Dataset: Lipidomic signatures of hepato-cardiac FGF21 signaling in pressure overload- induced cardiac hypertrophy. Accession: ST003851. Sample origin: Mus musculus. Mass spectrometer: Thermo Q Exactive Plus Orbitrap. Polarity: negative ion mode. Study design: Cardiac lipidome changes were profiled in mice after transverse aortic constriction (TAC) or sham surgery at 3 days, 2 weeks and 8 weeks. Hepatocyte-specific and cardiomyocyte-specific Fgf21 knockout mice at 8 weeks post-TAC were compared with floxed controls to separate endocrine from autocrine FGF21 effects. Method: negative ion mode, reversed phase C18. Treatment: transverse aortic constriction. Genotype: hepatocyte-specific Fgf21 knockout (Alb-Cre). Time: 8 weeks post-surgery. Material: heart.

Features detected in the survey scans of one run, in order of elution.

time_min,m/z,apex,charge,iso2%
13.40,242.9057,3.6e5,-,-
13.40,199.8502,3.1e5,-,-
13.40,171.8842,2.4e5,-,-
13.40,176.8583,1.8e5,-,-
13.40,210.8479,1.7e5,-,-
13.40,413.0058,6.4e4,-,-
13.40,541.0311,6.3e4,-,-
13.40,277.0108,6.1e4,-,-
13.40,245.0034,6.1e4,-,-
13.42,804.5928,3.1e5,1,-
13.43,942.6356,2.7e5,-,-
13.43,798.6032,2.1e5,1,-
13.43,403.0217,8.0e4,-,-
13.43,818.6298,8.0e4,-,-
13.43,321.0181,6.5e4,-,-
13.43,591.0477,6.1e4,-,-
13.45,804.5804,2.2e5,-,-
13.45,713.6213,1.1e5,1,-
13.45,876.6826,9.4e4,-,-
13.45,195.8544,8.3e4,-,-
13.45,625.0499,8.0e4,-,-
13.46,654.5607,2.9e5,-,-
13.46,912.6716,1.5e5,1,-
13.46,219.8749,1.2e5,-,-
13.46,218.8772,1.2e5,-,-
13.46,850.6669,8.5e4,-,-
13.46,173.8813,7.0e4,-,-
13.46,619.0220,6.9e4,-,-
13.46,230.9881,6.6e4,-,-
13.46,435.0276,6.2e4,-,-
13.46,431.0161,6.0e4,-,-
13.46,525.0190,5.8e4,-,-
13.47,848.6190,3.1e5,1,-
13.47,886.6560,2.4e5,1,-
13.47,192.8555,9.2e4,-,-
13.47,197.8514,8.4e4,-,-
13.47,216.8533,7.4e4,-,-
13.47,176.9971,6.7e4,-,-
13.47,421.0120,6.3e4,-,-
13.47,657.0384,6.1e4,-,-
13.47,205.0086,5.7e4,-,-
13.49,806.6086,2.2e5,-,-
13.49,218.8771,1.1e5,-,-
13.49,197.9056,5.7e4,-,-
13.52,907.6945,1.1e5,1,-
13.52,507.0282,6.3e4,-,-
13.52,707.0544,5.9e4,-,-
13.53,210.8479,1.2e5,-,-
13.53,212.9973,8.5e4,-,-
13.53,230.9879,6.8e4,-,-
13.53,827.5990,6.6e4,-,-
13.54,994.6070,2.6e5,1,-
13.54,785.6583,2.5e5,1,-
13.54,785.6446,1.5e5,-,-
13.54,786.6475,1.3e5,-,-
13.54,993.6077,1.1e5,-,-
13.54,840.6236,8.2e4,-,-
13.54,613.0502,7.5e4,-,-
13.54,661.0321,7.2e4,-,-
13.54,693.0382,6.5e4,-,-
13.54,1046.8646,5.8e4,-,-
13.55,844.5963,3.4e5,-,-
13.55,835.6481,3.4e5,1,29
13.55,637.5897,3.4e5,1,-
13.55,877.7030,3.2e5,1,-
13.55,913.6637,1.2e5,1,-
13.55,946.6920,1.1e5,1,-
13.55,861.5937,7.5e4,-,-
13.55,541.0509,7.3e4,-,-
13.55,726.6374,7.0e4,-,-
13.55,647.0533,6.7e4,-,-
13.55,1143.8499,6.3e4,-,-
13.57,283.0013,1.1e5,-,-
13.57,824.6215,8.0e4,-,-
13.57,395.0153,7.3e4,-,-
13.57,353.0048,6.4e4,-,-
13.57,607.0596,6.0e4,-,-
13.57,385.0116,5.9e4,-,-
13.59,654.5801,1.4e5,1,-
13.59,798.6021,1.3e5,-,-
13.59,255.0261,6.0e4,-,-
13.60,657.5798,2.9e5,-,-
13.62,1024.7394,2.7e5,1,-
13.62,860.6196,1.1e5,-,-
13.62,289.0117,7.7e4,-,-
13.62,220.9838,7.6e4,-,-
13.62,874.6546,7.4e4,-,-
13.62,641.0448,6.6e4,-,-
13.62,725.0450,5.8e4,-,-
13.63,399.0272,5.7e4,-,-
13.65,710.6314,2.5e5,1,-
13.65,176.8583,1.4e5,-,-
13.66,727.6216,1.3e5,-,-
13.66,1050.7552,1.0e5,1,-
13.68,678.6050,3.0e5,-,-
13.68,171.8843,2.7e5,-,-
13.68,218.8774,1.5e5,-,-
13.68,373.0112,1.1e5,-,-
13.68,195.8101,6.8e4,-,-
13.69,846.6604,2.0e5,1,-
